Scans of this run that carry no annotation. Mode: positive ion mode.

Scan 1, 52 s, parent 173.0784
72.081 | 0.03
83.930 | 0.03
84.960 | 0.08
86.096 | 0.10
89.940 | 0.03
99.003 | 0.10
107.951 | 0.09
114.091 | 0.03
122.019 | 0.55
125.961 | 0.10
130.039 | 0.10
130.966 | 0.20
131.118 | 0.03
131.951 | 0.03
132.004 | 0.18
132.903 | 0.03
148.977 | 0.44
149.940 | 0.07
149.962 | 0.13
149.980 | 0.03
150.014 | 1.00
173.079 | 0.54

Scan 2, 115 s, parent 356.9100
63.980 | 0.02
67.067 | 0.02
67.071 | 0.02
84.080 | 0.03
90.977 | 1.00
158.964 | 0.06
182.124 | 0.02
191.845 | 0.02
220.935 | 0.76
288.923 | 0.19

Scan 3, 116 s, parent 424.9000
70.065 | 0.04
72.081 | 0.04
90.977 | 1.00
198.169 | 0.05
220.934 | 0.57
276.026 | 0.04
288.922 | 0.33
399.820 | 0.04

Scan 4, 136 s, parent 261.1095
63.911 | 0.04
90.977 | 1.00
106.087 | 0.05
138.098 | 0.05
196.016 | 0.04
257.188 | 0.05
261.107 | 0.71

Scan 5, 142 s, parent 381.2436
56.983 | 0.05
90.977 | 0.14
96.976 | 0.06
179.893 | 0.06
228.033 | 0.06
292.089 | 0.07
381.242 | 1.00

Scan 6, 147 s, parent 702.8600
57.023 | 0.02
79.880 | 0.03
89.060 | 0.05
90.977 | 0.56
124.119 | 0.03
158.964 | 0.60
165.849 | 0.03
226.952 | 1.00
362.927 | 0.07
371.306 | 0.04

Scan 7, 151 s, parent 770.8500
64.978 | 0.03
73.065 | 0.03
90.977 | 0.52
91.925 | 0.04
105.053 | 0.03
131.076 | 0.03
149.018 | 0.04
158.964 | 0.50
162.872 | 0.03
175.888 | 0.04
226.952 | 1.00
362.926 | 0.15
480.916 | 0.04

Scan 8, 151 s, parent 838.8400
90.977 | 0.41
158.964 | 0.56
226.952 | 1.00
326.241 | 0.04
360.885 | 0.05
362.194 | 0.05
362.926 | 0.19
430.914 | 0.07
443.914 | 0.04

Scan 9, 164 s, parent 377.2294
57.070 | 1.00
132.116 | 0.09
156.139 | 0.74
377.227 | 0.11

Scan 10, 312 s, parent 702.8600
79.055 | 0.05
90.977 | 0.43
127.995 | 0.06
158.964 | 0.59
226.952 | 1.00
362.926 | 0.29
429.687 | 0.06
471.074 | 0.06

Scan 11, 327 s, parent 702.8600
57.975 | 0.05
90.977 | 0.80
116.862 | 0.06
158.964 | 0.69
226.952 | 1.00
228.928 | 0.06
362.925 | 0.09
551.253 | 0.06

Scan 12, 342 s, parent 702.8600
55.917 | 0.03
89.995 | 0.03
90.977 | 0.47
150.177 | 0.04
158.964 | 0.49
188.230 | 0.04
226.952 | 1.00
294.938 | 0.06
360.324 | 0.04
362.926 | 0.18
605.309 | 0.05

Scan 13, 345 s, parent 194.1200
58.066 | 0.20
135.044 | 0.56
135.066 | 0.04
142.928 | 0.04
194.117 | 1.00

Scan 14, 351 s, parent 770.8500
90.977 | 0.52
158.964 | 0.54
226.952 | 1.00
294.938 | 0.04
362.927 | 0.15
430.913 | 0.05

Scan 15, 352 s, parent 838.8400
90.977 | 0.42
158.964 | 0.53
226.952 | 1.00
227.955 | 0.02
294.939 | 0.04
362.927 | 0.16
430.913 | 0.09

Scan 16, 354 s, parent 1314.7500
78.876 | 0.04
90.977 | 0.51
158.964 | 0.51
226.952 | 1.00
226.973 | 0.07
291.904 | 0.05
362.924 | 0.06
558.749 | 0.05
703.452 | 0.06
847.141 | 0.06
890.796 | 0.05

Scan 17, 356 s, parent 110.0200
69.045 | 0.08
72.937 | 0.02
77.999 | 0.04
86.007 | 0.02
87.004 | 1.00
88.004 | 0.11
93.045 | 0.04
96.009 | 0.16
97.009 | 0.10

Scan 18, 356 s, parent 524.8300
184.889 | 1.00
211.913 | 0.04
252.877 | 0.80
314.866 | 0.04
320.863 | 0.37

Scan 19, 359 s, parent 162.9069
51.980 | 1.00

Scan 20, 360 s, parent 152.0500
78.999 | 0.06
88.004 | 1.00
89.002 | 0.18
97.010 | 0.53
98.007 | 0.09
100.014 | 0.20
109.019 | 0.03
111.020 | 0.22
112.018 | 0.04
115.964 | 0.22
116.972 | 0.03
117.959 | 0.04
133.975 | 0.13
135.970 | 0.02
138.980 | 0.10
152.047 | 0.02

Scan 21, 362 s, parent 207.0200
115.964 | 1.00
116.972 | 0.05
133.975 | 0.40
156.991 | 0.05
165.991 | 0.08
184.002 | 0.13

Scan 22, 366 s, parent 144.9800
62.929 | 0.18
103.956 | 0.13
121.966 | 1.00
144.982 | 0.04

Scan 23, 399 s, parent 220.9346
84.960 | 0.04
90.977 | 0.52
91.034 | 0.03
111.968 | 0.06
139.963 | 0.04
153.980 | 0.04
154.029 | 0.07
157.974 | 0.07
198.019 | 1.00
198.929 | 0.03

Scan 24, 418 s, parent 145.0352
56.965 | 0.03
62.929 | 0.07
84.960 | 1.00
85.963 | 0.03
86.097 | 0.03
97.008 | 0.04
98.096 | 0.04
99.044 | 0.05
102.970 | 0.23
103.956 | 0.04
118.967 | 0.02
120.981 | 0.11
121.966 | 0.40
122.019 | 0.53
128.107 | 0.03

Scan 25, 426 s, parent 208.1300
84.960 | 1.00
102.970 | 0.23
107.049 | 0.05
120.981 | 0.04
125.986 | 0.21
137.108 | 0.04
143.997 | 0.46
149.060 | 0.58
150.065 | 0.05
167.978 | 0.05
171.000 | 0.04
183.828 | 0.03
184.969 | 0.25
185.988 | 0.07
186.936 | 0.05
190.086 | 0.05
203.939 | 0.25
208.133 | 0.36

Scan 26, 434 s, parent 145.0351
56.965 | 0.03
62.929 | 0.03
72.081 | 0.02
84.960 | 1.00
85.963 | 0.02
86.096 | 0.03
97.008 | 0.04
98.097 | 0.02
99.044 | 0.05
102.970 | 0.25
120.981 | 0.11
121.966 | 0.17
122.019 | 0.55
128.107 | 0.03

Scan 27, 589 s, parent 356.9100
56.905 | 0.04
90.977 | 1.00
93.952 | 0.04
121.922 | 0.04
197.821 | 0.05
220.935 | 0.60
246.196 | 0.04
279.093 | 0.05
288.921 | 0.17
323.196 | 0.05

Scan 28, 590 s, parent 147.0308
72.081 | 0.10
82.066 | 0.03
84.081 | 0.04
84.960 | 0.28
86.956 | 0.05
86.964 | 0.03
88.953 | 0.27
97.008 | 0.12
100.076 | 0.04
100.112 | 0.03
102.970 | 0.08
106.963 | 0.04
112.112 | 0.03
118.065 | 0.04
120.024 | 0.03
122.019 | 0.18
123.023 | 0.10
123.964 | 0.28
124.015 | 1.00
124.974 | 0.03
130.087 | 0.03
142.026 | 0.13

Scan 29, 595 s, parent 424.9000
90.977 | 1.00
220.935 | 0.71
288.922 | 0.23
339.068 | 0.05

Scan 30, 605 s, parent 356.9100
90.977 | 1.00
158.964 | 0.03
220.935 | 0.55
288.922 | 0.22

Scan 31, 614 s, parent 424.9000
64.978 | 0.06
80.948 | 0.03
90.977 | 1.00
91.960 | 0.03
220.935 | 0.60
252.748 | 0.03
284.127 | 0.03
288.922 | 0.36
342.172 | 0.03
365.333 | 0.04

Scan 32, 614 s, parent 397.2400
50.936 | 0.05
90.977 | 0.11
156.965 | 0.06
217.781 | 0.05
233.165 | 0.06
331.884 | 0.08
379.229 | 0.07
397.239 | 1.00

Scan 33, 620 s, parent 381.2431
62.922 | 0.05
72.016 | 0.05
90.976 | 0.13
107.967 | 0.08
135.980 | 0.06
160.926 | 0.06
256.781 | 0.07
363.233 | 0.08
381.243 | 1.00

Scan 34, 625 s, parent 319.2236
90.977 | 0.31
91.929 | 0.10
117.140 | 0.06
120.146 | 0.06
127.851 | 0.07
319.224 | 1.00

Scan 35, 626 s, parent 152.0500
58.066 | 0.09
59.073 | 0.17
70.942 | 0.05
78.999 | 0.05
87.004 | 0.30
88.004 | 1.00
89.002 | 0.17
96.009 | 0.05
97.010 | 0.61
98.007 | 0.11
99.013 | 0.05
100.014 | 0.17
111.020 | 0.18
111.968 | 0.06
113.964 | 0.09
115.964 | 0.26
116.972 | 0.05
117.960 | 0.03
131.974 | 0.05
133.975 | 0.15
138.980 | 0.11
152.047 | 0.53

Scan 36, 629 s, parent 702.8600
89.060 | 0.03
90.977 | 0.48
91.928 | 0.04
158.964 | 0.68
226.929 | 0.04
226.951 | 1.00
263.743 | 0.03
362.926 | 0.13
399.288 | 0.02
402.656 | 0.03
430.911 | 0.04
547.894 | 0.03
673.741 | 0.03
695.069 | 0.03

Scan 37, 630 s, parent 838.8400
79.014 | 0.05
90.977 | 0.49
101.017 | 0.05
158.964 | 0.62
226.952 | 1.00
334.923 | 0.06
362.926 | 0.08
446.944 | 0.06

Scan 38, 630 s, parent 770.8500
90.977 | 0.48
91.926 | 0.05
158.964 | 0.57
197.853 | 0.04
226.952 | 1.00
301.279 | 0.04
362.926 | 0.19
708.106 | 0.04

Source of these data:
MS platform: Q Exactive
Method: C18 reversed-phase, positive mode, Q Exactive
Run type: blank
Data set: SEED - Hyperbaric
Accession: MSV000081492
